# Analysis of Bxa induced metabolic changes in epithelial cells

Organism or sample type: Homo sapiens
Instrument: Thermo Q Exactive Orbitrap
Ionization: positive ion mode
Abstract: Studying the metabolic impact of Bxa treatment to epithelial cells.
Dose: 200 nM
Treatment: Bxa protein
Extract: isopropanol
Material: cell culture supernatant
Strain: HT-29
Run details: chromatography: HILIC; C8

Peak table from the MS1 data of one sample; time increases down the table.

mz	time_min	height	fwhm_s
257.113	5.28	1.6e5	6
576.535	5.28	6.0e4	17
338.212	5.28	5.7e4	3
233.063	5.28	5.4e4	10
244.191	5.28	3.8e4	35
505.892	5.28	3.6e4	4
212.103	5.28	2.4e4	6
236.055	5.29	2.5e4	3
210.058	5.29	1.9e4	63
402.243	5.29	1.8e4	3
228.196	5.30	1.6e5	40
505.390	5.30	6.0e4	4
128.071	5.30	3.1e4	63
288.119	5.31	2.0e4	9
550.629	5.31	1.4e5	5
203.103	5.31	2.0e4	7
227.175	5.31	2.0e4	5
708.512	5.32	3.9e4	22
522.598	5.32	3.1e4	6
166.097	5.32	1.8e4	41
163.133	5.34	1.1e5	59
158.118	5.34	3.5e4	69
441.330	5.35	3.5e4	9
303.078	5.35	5.0e4	7
306.081	5.35	3.3e4	4
284.099	5.36	2.9e4	6
491.374	5.36	2.5e4	4
204.087	5.37	2.7e4	11
265.004	5.37	2.6e4	46
331.109	5.38	9.5e4	14
468.390	5.38	3.0e4	45
452.395	5.38	2.1e4	46
273.254	5.39	3.1e4	25
470.351	5.39	2.1e4	18
165.113	5.39	4.3e4	44
229.199	5.39	2.6e4	33
205.928	5.39	1.9e4	2
696.650	5.40	2.1e4	5
400.147	5.40	1.8e4	7
245.074	5.40	7.6e4	9
277.118	5.40	3.2e4	6
123.100	5.40	2.6e4	46
318.191	5.40	1.9e4	37
652.515	5.41	1.9e4	3
393.118	5.41	1.9e4	6
204.087	5.42	4.8e4	3
245.948	5.42	3.0e4	9
205.062	5.42	3.2e4	5
182.985	5.43	1.8e5	21
113.964	5.43	1.6e5	1
144.982	5.43	1.4e5	40
159.969	5.43	8.6e4	3
203.931	5.43	5.1e4	1
213.960	5.43	4.3e4	2
154.990	5.43	3.3e4	1
287.889	5.43	3.1e4	1
205.928	5.43	3.0e4	1
139.963	5.43	2.8e4	2
221.941	5.43	2.3e4	2
144.938	5.43	2.2e4	1
186.981	5.43	2.0e4	3
89.507	5.43	1.1e5	2
477.359	5.44	1.9e4	3
189.094	5.44	1.7e5	12
204.087	5.44	5.0e4	2
207.072	5.45	7.1e4	10
312.130	5.45	7.1e4	5
668.619	5.45	2.8e4	6
426.159	5.46	2.1e4	8
527.403	5.46	6.2e4	4
152.057	5.46	2.9e4	7
334.112	5.46	2.4e4	4
387.148	5.47	3.7e4	8
290.086	5.47	2.1e4	4
221.042	5.47	3.0e4	10
155.054	5.48	3.7e4	5
203.931	5.49	2.2e4	3
293.113	5.49	1.9e4	6
454.184	5.50	6.9e4	2
112.050	5.50	4.2e4	5
248.064	5.50	1.1e5	5
204.087	5.50	5.9e4	3
272.982	5.51	7.0e4	10
283.011	5.51	9.5e4	10
97.969	5.51	2.2e4	5
267.155	5.52	2.9e4	7
260.053	5.52	1.9e4	9
380.165	5.53	8.3e4	3
204.087	5.53	6.4e4	2
222.097	5.53	4.4e4	9
186.076	5.53	3.4e4	8
513.388	5.53	2.6e4	4
680.547	5.53	2.1e4	4
463.343	5.54	2.4e4	10
344.228	5.54	1.7e5	6
471.796	5.55	3.7e4	3
327.202	5.55	2.6e4	7
453.786	5.55	2.4e4	4
420.348	5.55	1.8e4	7
494.812	5.55	1.1e5	3
